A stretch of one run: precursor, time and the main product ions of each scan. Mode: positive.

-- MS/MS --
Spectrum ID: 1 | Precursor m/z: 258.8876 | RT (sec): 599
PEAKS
- 90.976; 1.00
- 190.019; 0.09
- 87.975; 0.07
- 92.979; 0.06
- 122.983; 0.06
- 106.951; 0.05
- 257.092; 0.05
- 215.032; 0.04
- 104.008; 0.04
- 257.142; 0.04
- 257.271; 0.04
- 191.016; 0.03

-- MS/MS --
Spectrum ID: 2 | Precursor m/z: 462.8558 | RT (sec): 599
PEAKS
- 226.952; 1.00
- 90.977; 0.72
- 158.964; 0.55
- 195.975; 0.18
- 120.987; 0.12
- 259.000; 0.11
- 368.951; 0.09
- 369.128; 0.07
- 315.118; 0.07
- 112.846; 0.07
- 152.964; 0.07
- 280.984; 0.06
- 423.231; 0.06
- 399.286; 0.06

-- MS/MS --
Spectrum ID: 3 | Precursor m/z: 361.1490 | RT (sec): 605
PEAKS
- 226.950; 1.00
- 90.977; 0.81
- 158.963; 0.50
- 359.238; 0.29
- 361.144; 0.09
- 163.075; 0.08
- 213.814; 0.04
- 195.098; 0.04
- 233.109; 0.04
- 159.963; 0.04
- 193.056; 0.04
- 222.977; 0.03
- 91.981; 0.03
- 227.952; 0.03

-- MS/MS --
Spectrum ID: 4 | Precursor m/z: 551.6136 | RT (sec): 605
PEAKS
- 298.349; 1.00
- 216.923; 0.32
- 299.353; 0.26
- 256.953; 0.21
- 90.976; 0.20
- 534.521; 0.19
- 264.262; 0.17
- 345.242; 0.14
- 549.623; 0.14
- 251.237; 0.14
- 478.856; 0.14
- 278.284; 0.13
- 544.304; 0.12
- 230.011; 0.11

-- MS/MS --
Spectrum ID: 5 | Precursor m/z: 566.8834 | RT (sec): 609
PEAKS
- 226.951; 1.00
- 430.911; 0.47
- 158.963; 0.35
- 294.939; 0.32
- 362.927; 0.25
- 295.887; 0.21
- 90.977; 0.18
- 282.279; 0.17
- 407.266; 0.15
- 107.962; 0.13
- 563.407; 0.12
- 399.001; 0.12
- 499.003; 0.12
- 564.393; 0.11

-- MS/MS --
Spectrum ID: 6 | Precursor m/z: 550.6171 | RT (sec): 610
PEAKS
- 298.349; 1.00
- 226.953; 0.27
- 158.969; 0.17
- 383.294; 0.15
- 548.868; 0.15
- 299.351; 0.12
- 176.988; 0.11
- 499.219; 0.11
- 191.111; 0.10
- 277.140; 0.10
- 358.874; 0.10
- 412.260; 0.10
- 161.078; 0.10
- 250.882; 0.10

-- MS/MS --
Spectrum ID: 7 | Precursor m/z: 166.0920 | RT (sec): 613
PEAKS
- 124.088; 1.00
- 148.086; 0.16
- 84.042; 0.15
- 124.067; 0.08
- 124.046; 0.07
- 125.081; 0.06
- 108.046; 0.06

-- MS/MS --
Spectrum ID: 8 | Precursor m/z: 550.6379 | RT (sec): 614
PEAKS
- 298.349; 1.00
- 226.949; 0.33
- 418.999; 0.24
- 216.920; 0.21
- 299.349; 0.21
- 482.232; 0.21
- 344.859; 0.19
- 243.936; 0.19
- 90.975; 0.19
- 506.388; 0.17
- 181.031; 0.15
- 490.406; 0.15
- 170.026; 0.14
- 158.966; 0.13

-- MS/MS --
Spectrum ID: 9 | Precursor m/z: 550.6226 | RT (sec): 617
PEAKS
- 550.630; 1.00
- 298.350; 0.11
- 299.347; 0.05
- 480.977; 0.01
- 298.289; 0.01
- 547.439; 0.01
- 392.349; 0.01
- 90.975; 0.01
- 187.001; 0.01
- 240.228; 0.01
- 483.017; 0.01
- 458.788; 0.01
- 274.233; 0.01
- 168.041; 0.01

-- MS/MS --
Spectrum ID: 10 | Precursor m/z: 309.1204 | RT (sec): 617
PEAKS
- 86.994; 1.00
- 125.022; 0.53
- 163.107; 0.53
- 175.034; 0.53
- 153.961; 0.51
- 181.081; 0.47
- 195.972; 0.44
- 307.128; 0.44
- 195.093; 0.42
- 116.973; 0.40
- 195.946; 0.36
- 240.963; 0.36
- 142.937; 0.35
- 196.952; 0.31

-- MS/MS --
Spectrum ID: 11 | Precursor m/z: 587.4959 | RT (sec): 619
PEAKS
- 226.955; 1.00
- 216.928; 0.53
- 454.999; 0.52
- 129.109; 0.47
- 182.896; 0.41
- 383.007; 0.41
- 123.044; 0.36
- 354.978; 0.36
- 337.106; 0.33
- 387.840; 0.33
- 315.980; 0.32
- 420.889; 0.32
- 336.916; 0.31
- 372.140; 0.31

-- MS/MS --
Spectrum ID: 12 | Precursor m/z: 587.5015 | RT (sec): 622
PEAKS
- 587.507; 1.00
- 158.962; 0.23
- 80.948; 0.18
- 352.901; 0.16
- 216.915; 0.14
- 226.952; 0.14
- 163.000; 0.13
- 263.956; 0.13
- 395.108; 0.12
- 289.187; 0.12
- 585.482; 0.12
- 234.017; 0.11
- 315.018; 0.11
- 242.191; 0.11

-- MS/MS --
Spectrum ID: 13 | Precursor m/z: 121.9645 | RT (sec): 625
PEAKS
- 121.966; 1.00
- 106.064; 0.09

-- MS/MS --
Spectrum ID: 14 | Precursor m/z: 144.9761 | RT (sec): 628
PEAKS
- 121.966; 1.00
- 123.965; 0.10
- 131.962; 0.10
- 117.977; 0.02

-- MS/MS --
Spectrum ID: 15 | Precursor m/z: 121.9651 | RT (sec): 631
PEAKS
- 121.965; 1.00
- 106.053; 0.10

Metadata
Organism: Homo sapiens
MS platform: impact
Preparation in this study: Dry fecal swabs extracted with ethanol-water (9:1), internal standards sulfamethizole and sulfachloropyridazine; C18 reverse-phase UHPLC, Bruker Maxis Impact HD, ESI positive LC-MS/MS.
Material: feces
Extract: ethanol-water (9:1)
Method: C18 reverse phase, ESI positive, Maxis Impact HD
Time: day 12
Clinical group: healthy
Title: Malawi Legume Study
